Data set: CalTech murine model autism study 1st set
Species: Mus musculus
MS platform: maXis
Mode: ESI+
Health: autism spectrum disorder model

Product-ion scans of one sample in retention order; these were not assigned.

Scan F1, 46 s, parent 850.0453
strong (>30%): 807.998 850.050
medium (5-30%): 411.940 543.994 561.970 675.992 807.881 809.006
weak (<5%): 449.961 655.988

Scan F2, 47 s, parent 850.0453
strong (>30%): 808.000 850.042
medium (5-30%): 543.964 675.975 809.005
weak (<5%): 248.913 359.951 431.962 680.522

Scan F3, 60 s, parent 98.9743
strong (>30%): 98.975
medium (5-30%): 94.001

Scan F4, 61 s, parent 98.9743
strong (>30%): 98.974
weak (<5%): 96.010

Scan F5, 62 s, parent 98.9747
strong (>30%): 98.974
weak (<5%): 98.000 98.058 99.043

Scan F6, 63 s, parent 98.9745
strong (>30%): 98.975
weak (<5%): 96.010

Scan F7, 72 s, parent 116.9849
strong (>30%): 98.974 116.985
medium (5-30%): 74.930

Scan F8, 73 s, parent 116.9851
strong (>30%): 98.975
medium (5-30%): 91.955 99.043 103.014 116.984

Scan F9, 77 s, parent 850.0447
strong (>30%): 808.002 850.045
medium (5-30%): 183.963 675.979 808.993
weak (<5%): 317.939 319.908 543.968 563.972

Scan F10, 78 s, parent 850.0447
strong (>30%): 807.997 850.046
medium (5-30%): 563.975 675.983 808.998
weak (<5%): 332.877 676.974

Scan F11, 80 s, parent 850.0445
strong (>30%): 808.002 850.050
medium (5-30%): 675.981 695.987 809.010
weak (<5%): 299.926 451.951

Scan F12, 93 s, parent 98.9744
strong (>30%): 98.974
weak (<5%): 98.850 99.055

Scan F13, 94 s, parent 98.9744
strong (>30%): 98.975
weak (<5%): 86.768

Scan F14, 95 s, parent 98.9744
strong (>30%): 98.975
weak (<5%): 98.062 98.136 99.031 99.053

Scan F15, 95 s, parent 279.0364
strong (>30%): 98.974 177.003 195.018
medium (5-30%): 149.022 158.995 169.102 194.938 198.024 219.024 237.038

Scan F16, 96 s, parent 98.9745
strong (>30%): 98.974

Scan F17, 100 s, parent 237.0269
strong (>30%): 158.993 177.008 195.018
medium (5-30%): 116.983 142.951 176.987 187.080 193.970 217.936 226.812

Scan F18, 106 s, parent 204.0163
strong (>30%): 98.975 116.985 145.006 158.976 158.988 174.984 177.004 181.003 181.030 195.017

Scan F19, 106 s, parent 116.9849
strong (>30%): 98.975
medium (5-30%): 97.979 116.983

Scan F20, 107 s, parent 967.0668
strong (>30%): 922.015
medium (5-30%): 222.866 372.431 677.972 830.304 902.005 908.018 921.933 923.018 924.007

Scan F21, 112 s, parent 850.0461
strong (>30%): 808.000
medium (5-30%): 809.008 850.047

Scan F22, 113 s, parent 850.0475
strong (>30%): 808.001 850.050
medium (5-30%): 808.997
weak (<5%): 411.942 431.949 675.992

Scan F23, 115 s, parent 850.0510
strong (>30%): 808.004 850.053
medium (5-30%): 543.964 675.999 807.928 809.004
weak (<5%): 248.915 319.928 471.966

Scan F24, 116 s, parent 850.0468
strong (>30%): 808.003
medium (5-30%): 451.947 675.975 809.010 850.051
weak (<5%): 243.940 246.919 248.918 429.957 655.954

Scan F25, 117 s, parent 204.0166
strong (>30%): 98.976 158.993 176.981 177.009 195.018
medium (5-30%): 138.979 140.000 158.014 158.972 180.036

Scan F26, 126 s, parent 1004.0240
strong (>30%): 943.987 945.003
medium (5-30%): 83.019 84.079 495.652 662.950 700.638 791.463 872.026 902.834

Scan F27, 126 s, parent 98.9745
strong (>30%): 98.975
weak (<5%): 99.038 99.094

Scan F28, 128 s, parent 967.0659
strong (>30%): 922.014
medium (5-30%): 789.980 816.435 922.983 923.022 924.001 962.992
weak (<5%): 460.912 578.960 921.825

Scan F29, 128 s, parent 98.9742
strong (>30%): 98.974
weak (<5%): 98.048 98.920 99.078

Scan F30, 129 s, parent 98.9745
strong (>30%): 98.974
weak (<5%): 97.988 99.055

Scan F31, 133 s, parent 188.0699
strong (>30%): 146.064 188.072
medium (5-30%): 97.960 98.977 118.064 134.995 142.068 143.001 143.072 144.079

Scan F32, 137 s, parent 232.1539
strong (>30%): 85.027 232.151
medium (5-30%): 86.103 125.993 127.071 144.947 145.105 173.006 173.078 201.982

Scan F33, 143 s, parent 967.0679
strong (>30%): 922.007
medium (5-30%): 229.902 259.939 449.333 523.909 789.044 789.980 806.296 919.852 923.020

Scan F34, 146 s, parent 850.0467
strong (>30%): 808.001 850.047
medium (5-30%): 563.952 675.966 809.004
weak (<5%): 676.982

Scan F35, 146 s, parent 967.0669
strong (>30%): 922.011
medium (5-30%): 677.981 722.761 790.006 923.011
weak (<5%): 467.919 645.776 655.958 750.527 857.751

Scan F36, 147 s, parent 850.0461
strong (>30%): 808.004 850.044
medium (5-30%): 543.980 675.978 807.898 809.000
weak (<5%): 319.942 320.918 810.007

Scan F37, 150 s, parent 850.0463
strong (>30%): 807.998
medium (5-30%): 212.915 245.933 675.971 675.995 807.855 809.006 850.055
weak (<5%): 227.921 729.332

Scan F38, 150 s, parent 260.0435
strong (>30%): 98.973 158.994 177.009 195.020
medium (5-30%): 140.001 158.010 158.963 200.016 218.036 219.033

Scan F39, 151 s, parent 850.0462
strong (>30%): 808.000 850.050
medium (5-30%): 317.945 563.963 675.972 809.004
weak (<5%): 299.923

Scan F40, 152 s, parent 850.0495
strong (>30%): 808.000
medium (5-30%): 227.925 245.930 543.963 675.966 808.997 850.042
weak (<5%): 236.960 451.946 809.050

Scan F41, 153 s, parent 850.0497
strong (>30%): 808.005 850.047
medium (5-30%): 228.908 319.951 675.990 676.988 807.876 809.004 810.002
weak (<5%): 543.971

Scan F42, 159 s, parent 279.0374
strong (>30%): 98.975 116.982 158.998 177.007 195.014
medium (5-30%): 197.011 218.995 219.033 236.004 237.028

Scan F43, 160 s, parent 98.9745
strong (>30%): 98.974
weak (<5%): 88.989

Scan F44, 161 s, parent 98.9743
strong (>30%): 98.975
weak (<5%): 89.013

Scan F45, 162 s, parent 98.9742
strong (>30%): 98.974
weak (<5%): 80.946

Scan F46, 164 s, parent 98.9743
strong (>30%): 98.974
weak (<5%): 99.202

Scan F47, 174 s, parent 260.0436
strong (>30%): 98.975 116.984 158.994 177.004 195.015
medium (5-30%): 139.999 158.013 158.852 200.030 219.008

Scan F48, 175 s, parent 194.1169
strong (>30%): 135.042 153.979 194.121
medium (5-30%): 98.976 136.048 136.074 149.136 153.958 171.987 177.003

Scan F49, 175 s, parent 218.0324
strong (>30%): 98.974 116.984 158.996 177.005 195.016
medium (5-30%): 134.994 158.012 169.126 174.980 175.968

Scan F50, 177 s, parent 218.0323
strong (>30%): 98.974 116.985 158.993 177.006 195.017
medium (5-30%): 134.999 156.977 173.986 175.957 187.007

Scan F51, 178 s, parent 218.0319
strong (>30%): 98.974 158.997 177.009 195.017
medium (5-30%): 116.983 134.994 156.978 158.013 174.053 175.994

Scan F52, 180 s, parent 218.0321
strong (>30%): 98.974 158.996 177.009 195.016
medium (5-30%): 116.988 134.996 158.957 176.019 189.131 200.029

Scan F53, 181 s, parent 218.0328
strong (>30%): 98.976 116.984 158.996 177.007 195.016
medium (5-30%): 134.995 152.973 156.977 193.008 218.031

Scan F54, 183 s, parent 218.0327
strong (>30%): 98.973 140.000 158.996 177.007 195.015
medium (5-30%): 116.984 155.974 156.977 158.015 174.977

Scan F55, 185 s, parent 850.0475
strong (>30%): 807.999 850.047
medium (5-30%): 319.934 359.946 655.991 732.738 807.908 808.998
weak (<5%): 808.341 810.709

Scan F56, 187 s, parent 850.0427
strong (>30%): 807.998
medium (5-30%): 175.992 299.926 675.985 808.994 850.055
weak (<5%): 185.947 221.950 711.568

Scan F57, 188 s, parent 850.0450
strong (>30%): 808.004 850.044
medium (5-30%): 247.929 299.925 431.946 563.963 655.993 675.978 809.002
weak (<5%): 583.972

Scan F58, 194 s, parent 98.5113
strong (>30%): 77.997 82.997 88.002 96.006 96.998
medium (5-30%): 81.959 87.003 95.012

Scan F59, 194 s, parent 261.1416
strong (>30%): 98.975 132.100 158.014 158.995 177.006 195.014
medium (5-30%): 116.984 119.054 200.021 219.020

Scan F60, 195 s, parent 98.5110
strong (>30%): 79.009 87.003 96.004

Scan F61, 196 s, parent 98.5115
strong (>30%): 77.999 87.004 96.009
medium (5-30%): 81.958

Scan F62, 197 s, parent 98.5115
strong (>30%): 87.005
medium (5-30%): 74.939 77.001 77.999 88.021 96.008

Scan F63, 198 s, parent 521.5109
strong (>30%): 498.495 507.496
medium (5-30%): 342.912 348.978 368.965 381.933 395.485 444.046 517.259 518.263

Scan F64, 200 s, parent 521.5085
strong (>30%): 498.494 507.500
medium (5-30%): 136.062 348.070 395.481 442.493 486.413 507.987 512.005 519.005

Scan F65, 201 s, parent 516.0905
strong (>30%): 136.062 516.094
medium (5-30%): 97.027 129.055 197.010 364.129 402.492 429.019 480.944 489.884

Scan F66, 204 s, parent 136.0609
strong (>30%): 136.060
medium (5-30%): 135.060 136.110
weak (<5%): 135.004

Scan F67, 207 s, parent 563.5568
strong (>30%): 136.061
medium (5-30%): 137.065 153.865 185.070 421.042 428.037 464.238 480.207 508.008 563.552

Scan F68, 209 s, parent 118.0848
strong (>30%): 118.086
medium (5-30%): 93.040 98.974 113.041 113.962 115.055

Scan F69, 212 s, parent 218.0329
strong (>30%): 98.976 177.006 195.015
medium (5-30%): 139.998 148.043 151.001 159.000 174.990 175.982 207.096

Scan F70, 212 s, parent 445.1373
strong (>30%): 162.022 213.069 316.094 370.107 445.135
medium (5-30%): 116.017 138.056 214.071 299.072 443.220

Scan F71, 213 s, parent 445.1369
strong (>30%): 162.019 316.096 445.134
medium (5-30%): 84.043 213.064 323.940 353.658 370.113 403.047 431.418

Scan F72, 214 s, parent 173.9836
strong (>30%): 97.066 131.924 132.956 142.951 149.941 150.966 173.982
medium (5-30%): 90.902 90.947 150.033

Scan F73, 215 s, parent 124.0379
strong (>30%): 124.038
medium (5-30%): 113.964
weak (<5%): 83.066 84.065 91.026 119.019

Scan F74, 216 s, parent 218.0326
strong (>30%): 98.975 116.985 158.011 158.994 177.011 195.013 207.084
medium (5-30%): 140.004 176.932 194.982

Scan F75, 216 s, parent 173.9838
strong (>30%): 97.994 122.067 131.053 131.964 132.007 132.959 133.004 133.921 155.106 155.976

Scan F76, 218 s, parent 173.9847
strong (>30%): 131.927 132.957 133.926 149.938 150.967 152.039 155.971 173.982
medium (5-30%): 150.004 153.064

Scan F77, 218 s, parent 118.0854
strong (>30%): 118.085
medium (5-30%): 98.974

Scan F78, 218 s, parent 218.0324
strong (>30%): 98.976 100.989 116.982 134.994 140.005 158.997 170.987 181.985 193.998 195.019

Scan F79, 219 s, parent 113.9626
strong (>30%): 113.963
medium (5-30%): 83.059 93.942 100.939 111.017

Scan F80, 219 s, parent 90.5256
strong (>30%): 79.018 87.002 88.022
medium (5-30%): 76.000 78.000 86.978 87.096

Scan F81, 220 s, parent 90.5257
strong (>30%): 77.997 87.003 88.022
medium (5-30%): 79.018 80.979 86.967 89.019

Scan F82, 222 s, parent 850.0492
strong (>30%): 808.008 808.998 850.044
medium (5-30%): 175.990 245.933 510.283 655.978 675.975 808.949 820.784

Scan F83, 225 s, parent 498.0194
strong (>30%): 187.145 215.136
medium (5-30%): 86.098 129.103 142.119 213.116 216.140 344.172 444.738 498.023

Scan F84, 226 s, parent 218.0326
strong (>30%): 98.976 116.985 139.999 159.001 159.988 174.957 177.008 182.063 187.070 195.014

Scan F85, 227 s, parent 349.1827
strong (>30%): 349.183
medium (5-30%): 86.097 143.116 202.059 204.967 207.017 271.198 295.821 305.084 305.749

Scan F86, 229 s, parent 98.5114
strong (>30%): 78.000 87.003
medium (5-30%): 79.016 90.007 96.009 97.006

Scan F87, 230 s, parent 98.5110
strong (>30%): 86.008 87.003
medium (5-30%): 79.017 90.947 93.028 96.012

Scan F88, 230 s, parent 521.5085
strong (>30%): 498.490 507.497
medium (5-30%): 148.059 280.192 367.983 487.500 489.995 498.992 507.997 509.930

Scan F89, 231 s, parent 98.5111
strong (>30%): 87.002 96.006
medium (5-30%): 88.005 88.021

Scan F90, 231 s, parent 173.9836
strong (>30%): 143.050 149.964 150.970 155.974 173.988
medium (5-30%): 130.061 131.932 132.915 133.970 169.041

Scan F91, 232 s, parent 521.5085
strong (>30%): 498.493 507.499
medium (5-30%): 175.998 230.145 390.955 393.473 395.485 498.984 508.013 518.564

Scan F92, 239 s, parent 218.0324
strong (>30%): 98.971 119.025 122.102 158.011 159.077 177.009 177.119 189.007 194.974 195.021

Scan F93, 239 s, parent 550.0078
strong (>30%): 526.990 527.490
medium (5-30%): 169.057 240.925 449.187 526.516 528.498 531.518 540.506 547.919

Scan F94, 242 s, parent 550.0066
strong (>30%): 526.504 526.994
medium (5-30%): 81.036 133.967 329.985 346.121 499.030 519.492 531.505 539.010

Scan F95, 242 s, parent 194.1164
strong (>30%): 135.045 194.115
medium (5-30%): 116.985 130.966 133.082 143.951 146.008 162.037 165.037 171.962

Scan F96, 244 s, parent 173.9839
strong (>30%): 103.098 131.930 132.006 132.953 133.927 149.947 150.011 169.024 172.092 173.986

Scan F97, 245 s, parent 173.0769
strong (>30%): 173.078
medium (5-30%): 126.031 128.985 130.991 131.926 138.065 150.969 151.028 155.114 157.119

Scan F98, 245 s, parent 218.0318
strong (>30%): 81.003 98.974 133.104 140.001 141.022 153.936 176.108 177.009 177.976 195.017

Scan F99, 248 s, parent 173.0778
strong (>30%): 173.077
medium (5-30%): 82.995 131.927 132.007 142.047 148.974 149.939 155.970 167.951 167.999

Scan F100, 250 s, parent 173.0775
strong (>30%): 173.077
medium (5-30%): 77.016 121.008 122.008 131.923 132.002 149.080 149.945 150.010 155.972
